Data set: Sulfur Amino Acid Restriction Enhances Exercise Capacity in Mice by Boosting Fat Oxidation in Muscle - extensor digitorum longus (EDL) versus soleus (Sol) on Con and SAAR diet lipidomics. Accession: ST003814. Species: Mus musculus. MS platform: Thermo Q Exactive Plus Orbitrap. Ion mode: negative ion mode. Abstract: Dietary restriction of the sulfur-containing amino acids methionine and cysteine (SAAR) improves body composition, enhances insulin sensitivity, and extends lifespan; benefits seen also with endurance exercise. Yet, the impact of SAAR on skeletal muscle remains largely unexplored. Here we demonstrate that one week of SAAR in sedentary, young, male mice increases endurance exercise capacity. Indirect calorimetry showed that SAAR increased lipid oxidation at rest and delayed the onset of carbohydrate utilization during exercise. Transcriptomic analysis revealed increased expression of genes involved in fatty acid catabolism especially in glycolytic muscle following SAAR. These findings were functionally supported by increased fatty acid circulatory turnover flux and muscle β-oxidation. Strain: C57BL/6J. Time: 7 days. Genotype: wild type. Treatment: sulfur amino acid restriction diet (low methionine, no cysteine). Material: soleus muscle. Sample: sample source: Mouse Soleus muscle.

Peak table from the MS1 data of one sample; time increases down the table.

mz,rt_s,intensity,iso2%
331.228,502,5.0e5,-
445.296,502,4.5e5,-
207.139,502,3.5e5,-
718.353,502,3.0e5,-
792.576,502,3.0e5,-
541.411,502,2.9e5,-
810.587,502,2.5e5,-
365.306,502,2.1e5,-
403.249,502,1.9e5,-
299.223,504,1.2e6,-
423.348,504,6.4e5,-
554.765,504,5.3e5,-
390.269,504,5.2e5,-
223.028,504,4.6e5,-
511.401,504,4.3e5,-
566.442,504,3.6e5,-
536.300,504,3.2e5,-
269.249,504,2.4e5,-
343.168,504,2.1e5,-
568.325,504,1.9e5,-
612.307,504,1.8e5,-
507.369,504,1.7e5,-
338.213,504,1.7e5,-
351.173,504,1.7e5,-
611.454,504,1.5e5,-
392.248,504,1.5e5,-
411.348,505,8.2e5,-
427.343,505,7.7e5,-
413.328,505,5.5e5,-
357.208,505,4.0e5,-
553.411,505,2.7e5,-
824.508,505,2.0e5,-
664.383,507,4.4e5,-
235.170,507,2.3e5,-
413.364,507,2.1e5,-
620.357,507,2.0e5,-
341.306,508,1.3e6,-
453.359,508,7.5e5,-
341.212,508,6.1e5,-
345.244,508,4.3e5,-
690.399,508,2.7e5,-
680.379,508,2.4e5,-
411.179,508,2.2e5,-
200.174,508,1.9e5,-
664.419,508,1.7e5,-
419.281,508,1.5e5,-
307.264,509,1.1e6,-
510.380,509,5.5e5,-
441.359,509,4.8e5,-
421.333,509,3.2e5,-
682.395,509,2.4e5,-
666.399,509,1.6e5,-
357.301,511,1.8e5,-
403.285,511,1.6e5,-
421.294,512,5.4e5,-
428.337,512,3.3e5,-
793.439,512,2.8e5,-
375.267,512,2.8e5,-
598.373,512,2.4e5,-
704.415,512,2.2e5,-
269.155,512,2.1e5,-
650.368,512,1.7e5,-
842.483,512,1.7e5,-
751.577,512,1.6e5,-
407.208,512,1.6e5,-
687.412,514,7.5e5,12
723.389,514,4.8e5,35
750.408,514,3.5e5,-
662.366,514,3.3e5,-
506.326,514,3.2e5,-
581.443,514,1.8e5,-
578.311,514,1.8e5,-
305.176,514,1.6e5,-
556.319,514,1.5e5,-
391.285,515,3.1e5,-
562.316,515,2.4e5,-
608.357,515,2.0e5,-
716.414,515,1.4e5,-
395.244,516,5.6e5,-
351.291,516,5.0e5,-
291.197,516,2.8e5,-
669.401,516,2.3e5,-
425.364,516,2.3e5,-
460.283,516,2.1e5,-
264.161,516,1.7e5,-
966.483,518,1.7e5,-
289.181,518,1.4e5,-
341.270,519,6.1e5,-
493.390,519,3.0e5,-
303.233,519,1.8e5,-
445.310,519,1.7e5,-
396.216,519,1.5e5,-
472.328,519,1.4e5,-
355.322,521,8.2e5,-
205.160,521,6.2e5,-
353.189,521,3.9e5,36
707.395,521,2.6e5,-
478.294,522,8.0e5,-
343.228,522,6.0e5,-
333.244,522,6.0e5,-
